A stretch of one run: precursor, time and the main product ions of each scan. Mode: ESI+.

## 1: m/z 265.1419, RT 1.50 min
93.0694:31 137.0561:32 199.1167:30 205.1255:30 213.0246:30 223.9793:32 231.1388:34 235.0404:31 242.0168:33 265.1400:100

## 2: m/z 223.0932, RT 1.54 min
93.0694:97 95.0863:90 113.9626:90 141.9584:87 149.0962:97 165.0213:100 201.1303:99 205.1225:90 206.1289:91 207.1418:99

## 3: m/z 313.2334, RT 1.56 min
165.0722:18 197.0934:19 210.0289:19 221.0845:17 249.0662:19 251.1602:17 253.1680:17 259.2043:18 277.2529:18 313.2359:100

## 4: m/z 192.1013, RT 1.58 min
135.0824:27 139.9861:29 149.9647:33 160.0635:24 167.9761:68 168.9878:24 169.9894:26 173.1324:25 181.0744:34 192.0979:100

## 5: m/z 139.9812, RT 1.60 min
88.0206:19 98.9832:21 101.0050:20 111.0438:25 114.0888:19 116.9677:30 121.9691:20 122.0573:22 126.9580:28 139.9834:100

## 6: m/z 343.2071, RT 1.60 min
127.1139:30 183.0972:100 185.1078:29 210.1526:38 217.0180:26 241.9886:26 263.2140:28 281.1293:32 341.1367:34 341.2577:53

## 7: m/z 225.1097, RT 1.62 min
95.0474:19 95.0843:19 104.0263:18 123.0749:19 138.1332:22 167.1013:18 168.1179:18 179.0282:21 214.0846:22 225.1116:100

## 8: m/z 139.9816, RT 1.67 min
82.0234:18 91.0284:17 95.0843:34 97.0641:26 98.0223:16 98.9555:28 116.9623:30 123.0761:19 135.0454:21 139.9819:100

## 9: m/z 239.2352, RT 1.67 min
169.9791:64 193.0118:65 194.1043:69 197.1603:65 199.0631:68 219.0789:65 221.0071:71 221.1880:100 223.0606:65 231.0739:64

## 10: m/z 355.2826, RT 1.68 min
155.0379:27 179.1028:39 184.0669:28 196.0815:33 197.0877:26 216.0761:31 248.1320:26 253.0857:27 339.0836:26 355.2798:100

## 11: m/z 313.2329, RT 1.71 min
113.0931:21 166.0930:19 167.0706:18 194.1599:17 204.0192:18 228.2360:18 277.0577:17 291.2119:19 311.1302:25 313.2337:100

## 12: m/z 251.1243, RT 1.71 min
83.0874:25 97.0661:29 117.0361:27 117.0898:20 129.0783:22 145.0620:25 151.0757:23 188.1105:22 195.0695:27 251.1242:100

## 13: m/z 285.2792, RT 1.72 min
97.0994:33 113.0952:33 137.0536:31 169.0899:33 171.1501:31 206.1195:33 216.0967:33 217.0651:32 226.1474:36 285.2811:100

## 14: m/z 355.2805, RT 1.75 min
134.0631:37 161.0258:26 181.0799:41 183.0954:41 195.0682:32 211.0501:25 211.0961:35 286.0981:31 353.2238:29 355.2805:100

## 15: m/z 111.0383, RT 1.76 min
93.0328:70 99.0151:100

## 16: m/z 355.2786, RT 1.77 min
111.0767:24 159.0514:29 180.0993:24 183.0976:73 197.0829:29 197.1167:34 209.1653:25 233.8626:24 295.0682:24 355.2813:100

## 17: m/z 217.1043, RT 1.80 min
83.0693:44 97.0073:40 110.0648:36 111.0808:37 155.0675:62 172.1364:37 181.1198:37 186.9995:43 210.9951:36 217.1009:100

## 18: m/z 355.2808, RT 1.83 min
101.0590:22 169.0913:27 180.0380:25 183.0979:81 197.1241:27 211.0992:29 259.0188:26 283.0763:22 304.1945:24 355.2828:100

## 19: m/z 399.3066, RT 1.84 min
156.0819:19 181.0897:19 212.0651:19 213.1115:22 226.0488:19 238.0587:19 241.1030:27 299.1555:28 309.0787:19 399.3094:100

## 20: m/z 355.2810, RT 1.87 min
152.9779:21 166.0878:21 196.0983:21 197.1074:23 325.0965:22 330.6800:35 337.2725:24 339.0436:24 353.0145:24 355.2810:100

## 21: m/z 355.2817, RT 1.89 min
161.1318:26 177.0601:22 183.0952:29 193.0506:21 211.1079:28 223.0934:21 245.0478:21 269.0651:23 295.0684:27 355.2842:100

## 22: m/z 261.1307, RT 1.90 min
113.0593:11 116.0659:11 141.0506:10 151.0952:12 185.0852:10 190.1008:10 204.0589:12 216.9743:11 236.9802:11 261.1321:100

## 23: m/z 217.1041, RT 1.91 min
86.0639:35 101.0550:29 109.0972:30 125.9868:33 126.0426:28 134.0354:29 155.1048:28 172.1329:79 175.0763:38 217.1054:100

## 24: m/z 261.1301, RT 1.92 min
125.0646:11 143.1074:10 146.0573:11 162.0313:10 171.0668:10 197.0793:10 209.1279:10 232.1116:9 245.1067:10 261.1302:100

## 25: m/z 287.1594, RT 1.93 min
109.1034:32 154.1208:32 199.1024:35 206.1167:47 224.1282:65 235.0589:31 241.1575:55 269.1750:34 271.1560:41 287.1587:100

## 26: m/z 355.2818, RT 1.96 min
195.0596:19 225.1557:20 227.1019:26 239.0994:19 243.1156:20 277.1766:19 309.1028:24 327.0887:22 344.0584:19 355.2802:100

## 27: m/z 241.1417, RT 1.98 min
95.0591:40 138.0935:36 168.1334:38 174.9683:33 181.0797:46 195.0582:46 200.0319:36 214.0410:34 229.0715:34 241.1386:100

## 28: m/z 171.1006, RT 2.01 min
85.0231:22 101.0226:47 107.0840:36 111.0432:26 138.0235:23 141.0388:23 142.0582:26 153.0910:50 155.1033:23 171.0995:100

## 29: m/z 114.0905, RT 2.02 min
91.5393:18 97.0641:7 114.0918:100

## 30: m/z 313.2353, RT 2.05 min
91.0557:24 169.1248:19 183.0999:21 209.0446:20 211.0738:24 225.0941:35 241.0834:25 253.0193:19 311.1555:38 313.2337:100

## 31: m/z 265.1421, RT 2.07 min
109.0619:17 124.0773:20 158.0952:22 166.9832:19 175.0760:25 207.0718:19 207.1026:19 230.1533:18 241.0218:24 265.1406:100

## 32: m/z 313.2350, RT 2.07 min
95.0852:17 127.1163:17 143.9984:16 225.0902:30 250.1688:16 277.1199:45 277.1670:20 279.1498:17 311.1408:21 313.2333:100

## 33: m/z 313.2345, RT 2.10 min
109.0620:15 151.0391:34 173.1326:16 189.1680:15 222.0672:18 267.1024:17 275.0463:20 293.2103:15 311.1394:18 313.2351:100

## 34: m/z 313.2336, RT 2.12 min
137.1328:30 153.1255:18 155.1041:20 169.0836:21 211.0791:27 249.1291:21 277.1317:19 296.0836:19 297.9097:19 313.2317:100

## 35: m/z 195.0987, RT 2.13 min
86.0695:23 147.0419:25 163.0759:29 167.9842:36 172.0462:23 177.1317:30 179.0339:24 179.0632:23 184.0914:28 195.1022:100

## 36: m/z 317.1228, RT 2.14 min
147.1190:41 167.0707:54 179.1590:46 193.0867:46 194.0551:50 209.0830:79 224.1073:38 227.0900:41 281.1023:100 283.2052:41

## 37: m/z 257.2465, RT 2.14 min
86.0695:35 89.0590:32 97.0975:33 103.0736:32 125.0670:32 141.0932:33 199.0297:37 202.0506:34 233.0671:31 257.2450:100

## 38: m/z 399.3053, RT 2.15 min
101.1031:45 109.0994:29 143.0149:36 154.0964:35 193.0563:35 197.0294:31 209.0851:32 243.0789:28 316.1548:28 399.3057:100

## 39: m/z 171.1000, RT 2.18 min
84.9571:27 99.0433:27 99.0782:26 137.0350:26 151.0732:26 155.1048:29 159.0464:26 161.0611:29 164.0266:26 171.0982:100

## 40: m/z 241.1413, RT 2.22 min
101.0590:43 111.0830:42 119.0947:36 123.0738:34 145.0715:39 177.1326:35 183.1052:36 222.0640:37 225.1128:78 241.1396:100

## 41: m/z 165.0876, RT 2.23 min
95.0514:55 105.0285:36 123.0790:100 125.9869:49 140.9775:39 143.0481:50 145.1003:42 148.0439:35 162.0492:43 165.0855:70

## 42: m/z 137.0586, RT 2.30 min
94.0422:25 95.0823:25 122.0350:6 127.0332:19 135.0107:14 135.0431:23 137.0580:100

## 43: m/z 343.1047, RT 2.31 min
169.0705:41 181.0485:59 183.0607:81 183.0964:54 211.0726:100 222.1351:43 301.1476:48 327.2024:40 341.2029:54 341.2723:65

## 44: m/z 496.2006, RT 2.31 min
181.0556:32 185.0798:100 186.0883:49 207.1346:32 225.1080:49 235.0924:32 262.9851:31 269.2051:49 298.0982:30 348.1677:33

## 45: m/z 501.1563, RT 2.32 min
181.0861:11 198.1190:7 221.1230:7 227.1350:7 257.0387:7 301.1436:11 307.1314:9 410.1754:7 486.1541:7 501.1581:100

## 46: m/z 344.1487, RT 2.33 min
154.0628:17 181.0479:33 185.0818:58 211.0747:82 222.1026:19 285.1062:18 291.1006:19 301.1335:23 325.0929:20 344.1459:100

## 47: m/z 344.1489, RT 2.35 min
96.0639:21 154.0632:21 181.0500:76 185.0807:61 211.0747:40 281.1362:20 285.1089:27 301.1596:20 309.1066:20 344.1465:100

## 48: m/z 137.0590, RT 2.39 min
86.0380:7 97.9889:18 120.0447:21 137.0581:100

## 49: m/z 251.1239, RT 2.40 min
97.0661:38 147.0561:38 193.0805:33 193.1205:34 197.0654:52 201.0963:35 217.1090:34 232.1057:38 233.1153:40 251.1210:100

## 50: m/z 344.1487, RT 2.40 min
105.0325:50 153.0497:57 183.0969:61 185.0778:84 211.0737:77 218.0738:46 263.1089:60 268.0765:56 327.2651:49 344.1442:100

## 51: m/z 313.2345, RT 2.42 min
131.0667:16 158.9737:18 171.1006:17 185.1365:16 209.1222:16 282.1169:18 288.1731:19 292.0638:16 293.1759:15 313.2318:100

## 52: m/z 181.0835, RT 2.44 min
123.0438:32 140.0511:32 140.9655:38 141.9572:48 143.0574:32 151.0543:36 156.1402:34 166.0185:31 170.0645:38 181.0819:100

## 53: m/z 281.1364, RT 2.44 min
98.0577:46 125.1324:45 148.1066:48 149.0261:73 158.9937:48 167.0704:74 197.1518:45 265.1399:74 265.2532:47 281.1372:100

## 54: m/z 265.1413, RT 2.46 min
83.0856:33 101.0210:35 121.0619:33 135.0824:38 142.9624:39 153.0909:36 159.1266:35 229.1204:37 247.2216:58 265.1418:100

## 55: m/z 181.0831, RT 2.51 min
121.0662:22 139.9907:26 141.9563:65 148.0462:22 150.0607:26 152.9901:25 159.0715:23 165.0931:43 175.0657:23 181.0820:100

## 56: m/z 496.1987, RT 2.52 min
170.0510:24 185.0808:100 186.0805:40 205.0255:24 209.0811:36 227.0905:52 236.0597:27 283.1196:26 311.1466:46 347.1359:33

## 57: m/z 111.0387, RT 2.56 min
79.0176:85 88.0225:76 93.0328:72 96.0093:88 99.0149:100

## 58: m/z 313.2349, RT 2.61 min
169.0500:23 197.0517:34 248.0822:26 260.0837:31 267.1349:24 275.1011:25 277.1837:28 282.0806:23 311.1437:34 313.2337:100

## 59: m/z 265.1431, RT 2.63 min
121.1013:54 143.0837:47 145.0667:43 165.0952:47 205.1190:43 207.0957:53 246.1225:53 248.1384:51 248.1697:60 249.1132:100

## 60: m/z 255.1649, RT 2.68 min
103.0755:49 121.0969:48 123.0827:49 145.0524:48 151.0366:50 198.0743:55 201.1256:86 209.1712:56 219.1431:100 237.1579:91

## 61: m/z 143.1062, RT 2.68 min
85.0653:29 97.0642:26 97.1007:24 107.0891:44 125.0269:23 125.0943:40 125.9913:27 126.0984:26 133.0521:29 143.1039:100

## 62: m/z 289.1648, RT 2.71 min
93.0712:40 135.0792:43 151.0952:52 185.0785:43 207.1432:39 217.1217:40 235.1347:55 253.1430:69 271.1519:100 272.1629:55

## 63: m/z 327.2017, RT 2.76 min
89.0608:100 133.0862:84 177.1132:58 199.0683:46 219.0807:45 237.0914:63 270.2011:41 293.1165:46 309.1126:52 311.1260:78

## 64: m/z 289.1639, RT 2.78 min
89.0617:46 91.0531:39 107.0873:34 147.1190:39 152.0450:34 193.1203:35 249.0670:38 253.1443:47 255.1605:44 271.1547:100

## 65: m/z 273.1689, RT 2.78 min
91.0518:56 95.0864:90 97.0603:56 141.0925:50 147.1177:70 219.1369:78 221.1505:54 237.1460:100 255.1607:79 273.1701:75

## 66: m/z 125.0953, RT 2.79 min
80.9486:8 83.0477:15 97.0995:15 107.0841:28 108.0884:21 116.9609:15 125.0966:100

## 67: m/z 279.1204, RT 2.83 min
127.0376:16 149.0211:72 159.0964:18 161.0710:15 175.0984:14 181.0475:16 207.1373:14 221.0765:22 235.1416:14 279.1198:100

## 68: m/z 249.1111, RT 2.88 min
131.0860:20 175.0816:20 178.0588:22 187.0724:15 213.1073:24 219.0672:15 230.1753:23 231.1012:23 232.1528:23 249.1098:100

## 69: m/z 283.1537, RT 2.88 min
172.0860:24 193.0837:30 207.0981:19 207.1341:21 247.1294:24 251.0856:20 259.0795:23 265.1400:23 281.1895:26 283.1516:100

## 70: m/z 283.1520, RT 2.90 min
85.0287:48 111.1166:50 121.0620:42 135.0894:37 147.1141:52 159.0817:45 172.1305:38 211.0928:66 265.1414:60 283.1562:100

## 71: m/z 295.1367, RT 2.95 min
107.0463:59 135.0421:49 161.1014:48 216.0907:54 237.0929:57 251.1003:55 253.0819:61 253.1237:56 277.1197:100 279.1241:54

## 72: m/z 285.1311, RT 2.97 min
163.0759:38 167.0717:40 168.0786:41 196.0745:33 207.1363:32 211.0977:34 212.0982:30 213.1130:100 239.1027:29 285.1309:50

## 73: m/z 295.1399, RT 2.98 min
207.0810:57 233.0941:76 235.0651:61 237.0863:65 243.1541:55 253.0874:100 253.1129:55 277.1222:79 277.2089:62 293.1312:89

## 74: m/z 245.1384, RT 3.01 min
97.1034:27 99.0783:66 125.0975:62 154.0395:26 168.1155:26 185.0835:27 198.0324:34 209.1183:58 227.1248:59 245.1349:100

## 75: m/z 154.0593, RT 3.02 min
81.0648:30 83.0467:29 95.0852:28 100.0364:35 108.0862:39 109.0988:100 110.1025:35 127.0372:82 127.0782:28 154.0590:98

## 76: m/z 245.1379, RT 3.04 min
119.0881:49 125.0987:58 133.1048:42 135.0777:34 172.0928:43 209.1530:32 227.1267:69 228.1637:34 231.0799:31 245.1386:100

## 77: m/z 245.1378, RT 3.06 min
98.1069:28 134.0445:34 189.1052:41 193.1167:30 199.0995:31 226.1502:39 227.1266:35 227.1618:35 229.1465:44 245.1365:100

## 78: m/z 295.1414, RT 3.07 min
109.0286:27 197.0614:24 211.0745:43 235.0776:27 237.0898:100 277.1223:29 277.1272:33 277.1967:24 279.1363:32 293.1427:31

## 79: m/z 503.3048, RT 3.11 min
89.0581:49 133.0839:58 175.1474:48 177.1096:26 209.1558:27 211.1699:100 287.1211:29 303.1480:24 307.1125:59 503.3023:61

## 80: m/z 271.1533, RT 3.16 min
95.0852:40 99.0780:60 115.0359:53 147.0754:37 217.1237:61 235.1336:54 237.1472:38 253.1443:64 255.1584:40 271.1515:100

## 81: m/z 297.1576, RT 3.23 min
89.0589:100 137.0644:49 199.0714:56 211.0765:58 237.0889:77 253.0880:58 261.1261:58 279.1389:99 281.1362:57 295.1526:81

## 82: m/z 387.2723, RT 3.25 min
114.0975:4 162.0694:5 178.1214:16 185.0488:4 205.1303:100 206.1334:20 246.1663:7 316.1333:5 360.1662:5 385.2193:5

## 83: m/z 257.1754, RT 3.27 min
95.0848:77 111.0440:41 119.0818:44 129.0513:39 147.0924:41 175.1494:71 203.1479:63 221.1535:65 239.1662:54 257.1714:100

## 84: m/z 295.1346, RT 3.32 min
211.0746:100 221.1586:49 225.0963:53 235.0746:83 237.0883:67 249.0904:51 251.1610:40 253.0850:67 277.1195:84 279.1387:51

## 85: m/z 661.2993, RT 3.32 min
211.0761:28 225.0906:32 237.0872:37 277.1210:73 278.1257:52 295.1326:100 311.1292:78 313.1428:50 314.1548:46 331.1502:35

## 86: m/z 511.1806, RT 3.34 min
151.0397:5 153.0563:6 181.0490:100 182.0549:15 199.0613:10 254.0958:6 267.1552:12 285.1290:6 328.2466:7 343.0984:9

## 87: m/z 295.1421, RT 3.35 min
97.0642:24 114.0916:27 125.0958:23 211.0735:28 237.0880:29 245.0654:24 251.1017:38 251.1676:32 252.1036:24 279.1360:100

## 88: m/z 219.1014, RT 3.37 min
125.0914:24 146.0815:23 158.0767:37 159.0790:32 175.0716:25 183.1333:35 189.0902:37 201.0896:38 201.1510:31 219.1010:100

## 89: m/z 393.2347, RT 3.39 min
137.0583:6 167.0715:7 178.1196:13 181.0825:4 205.1297:100 206.1325:14 211.0933:20 222.1560:4 223.1451:6 377.3337:5

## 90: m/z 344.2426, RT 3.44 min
130.1193:24 137.0579:53 154.1220:42 163.0751:19 172.1312:100 173.1332:21 177.0899:25 181.0482:43 328.2443:29 344.2400:89

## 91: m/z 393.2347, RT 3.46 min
151.0372:7 178.1208:9 179.1211:6 205.1309:100 206.1358:14 209.0802:6 209.1138:6 211.0934:37 391.2001:6 393.2323:7

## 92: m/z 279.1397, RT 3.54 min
147.0797:33 149.0235:100 150.0281:22 151.0929:31 211.0743:43 225.0961:42 233.1031:22 237.0890:37 262.1764:23 279.1411:69

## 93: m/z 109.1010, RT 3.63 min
96.0094:12 109.1008:100

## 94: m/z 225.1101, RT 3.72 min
83.0911:10 87.0479:10 95.0863:13 109.0660:9 125.0634:12 178.0906:10 207.1348:18 209.1503:10 214.1052:9 225.1089:100

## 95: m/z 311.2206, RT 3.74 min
107.0861:31 125.0990:40 211.0747:42 237.0909:64 275.2014:52 277.1247:34 291.1947:35 293.2158:56 295.1343:100 311.2191:58

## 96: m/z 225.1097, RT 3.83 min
95.0495:6 107.0882:6 137.0956:8 153.0911:7 174.0442:6 182.1557:7 189.1232:6 202.0618:7 217.1502:6 225.1084:100

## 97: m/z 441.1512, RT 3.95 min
133.0962:25 135.1148:20 172.1300:33 193.0870:26 244.1274:19 255.1609:27 261.1348:22 421.2826:21 426.2801:32 441.1505:100

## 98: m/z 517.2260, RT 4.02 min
125.0953:18 153.0571:28 171.1008:37 185.0809:100 186.0829:19 189.1122:29 251.0916:13 275.0919:34 279.1243:14 293.0977:15

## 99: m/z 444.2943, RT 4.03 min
134.0401:27 172.1317:65 212.1556:32 255.1562:54 273.1671:37 330.2138:27 408.2726:31 424.2701:27 426.2899:35 444.2917:100

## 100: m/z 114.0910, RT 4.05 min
96.0857:11 114.0918:100

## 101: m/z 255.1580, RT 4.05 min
97.0621:51 105.0317:57 130.0853:38 147.0816:43 175.1446:71 203.1428:90 219.1373:78 221.1516:100 237.1483:48 239.1606:77

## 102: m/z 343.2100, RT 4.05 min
128.1156:40 144.1343:46 146.1149:42 289.1816:52 290.1813:41 291.2184:41 309.2033:48 324.2168:100 325.1983:40 328.2560:46

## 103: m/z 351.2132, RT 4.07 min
81.0719:6 107.0522:8 151.1011:6 180.1046:6 185.0878:6 290.2066:7 333.2071:6 334.2343:8 349.1996:13 351.2147:100

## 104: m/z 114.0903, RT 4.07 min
79.0529:7 94.0423:20 95.0833:11 97.0680:9 114.0911:100

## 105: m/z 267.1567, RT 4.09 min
95.0847:18 111.0767:23 133.1095:18 135.0750:25 135.1264:20 137.0909:27 174.0651:33 193.1390:20 223.1264:24 267.1566:100

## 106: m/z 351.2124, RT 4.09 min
76.0765:9 151.0951:10 195.0952:10 333.3076:10 335.2265:13 336.2818:10 343.1891:8 349.1906:14 349.2505:13 351.2132:100

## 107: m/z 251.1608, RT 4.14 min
85.0634:7 123.0792:8 163.1077:7 169.1274:6 186.9833:7 191.1080:7 193.0892:7 209.1568:7 233.1507:14 251.1607:100

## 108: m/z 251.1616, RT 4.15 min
95.0572:4 109.0630:5 125.0981:5 127.1118:10 133.0981:5 176.1302:5 220.0690:5 233.1444:5 233.1681:5 251.1617:100

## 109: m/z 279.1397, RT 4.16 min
119.0839:56 133.0995:53 149.0214:100 197.0616:84 199.0740:66 219.0821:50 223.0738:72 231.0802:52 237.0894:65 262.1697:53

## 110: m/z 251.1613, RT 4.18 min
99.0486:7 107.0470:5 111.0495:6 165.1668:5 172.1243:6 193.1086:8 196.1178:5 215.1538:5 234.1486:5 251.1623:100

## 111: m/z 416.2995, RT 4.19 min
167.0687:16 181.0472:25 191.0668:11 198.1483:51 205.0865:11 214.1402:9 216.1596:77 217.0844:11 288.1778:9 416.2986:100

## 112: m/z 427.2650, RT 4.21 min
192.0712:7 243.1606:7 258.1506:7 367.1990:6 385.1817:6 401.6840:6 409.2241:7 425.2459:7 425.3006:7 427.2653:100

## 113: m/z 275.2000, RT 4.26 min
118.0772:17 123.0809:16 135.1147:29 147.1144:28 220.1435:28 221.1517:24 228.9243:17 229.1931:23 260.1301:17 275.2005:100

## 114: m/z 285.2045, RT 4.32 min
109.0640:28 133.1029:24 135.1110:28 137.0580:26 203.1780:29 221.1864:38 249.1476:33 267.1915:32 273.0850:28 285.2030:100

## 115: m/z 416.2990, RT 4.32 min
130.1227:9 166.0853:8 167.0698:12 173.0581:8 181.0457:12 191.0659:13 198.1480:63 216.1579:68 244.1926:9 416.3003:100

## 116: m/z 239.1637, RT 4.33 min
95.0825:65 109.1006:76 119.0853:81 123.0776:70 135.0790:58 175.1459:83 187.1485:70 203.1437:71 221.1542:82 239.1617:100

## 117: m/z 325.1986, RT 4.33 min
151.0740:42 262.1877:33 281.1189:36 282.1192:37 285.2714:38 289.1821:31 289.2355:40 291.1974:48 307.1910:38 325.1971:100

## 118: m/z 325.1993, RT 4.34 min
137.0974:35 154.1162:31 181.1240:26 219.0767:26 281.1186:36 289.1794:29 291.1924:36 307.1873:38 309.2087:40 325.1969:100

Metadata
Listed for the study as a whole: Homo sapiens, environmental samples
Mass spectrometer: maXis
Preparation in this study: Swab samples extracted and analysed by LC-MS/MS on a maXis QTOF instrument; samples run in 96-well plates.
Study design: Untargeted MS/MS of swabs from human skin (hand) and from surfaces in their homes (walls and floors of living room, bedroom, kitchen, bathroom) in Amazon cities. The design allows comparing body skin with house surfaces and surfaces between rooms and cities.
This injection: material: house floor surface
Data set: Amazon skin and environmental samples
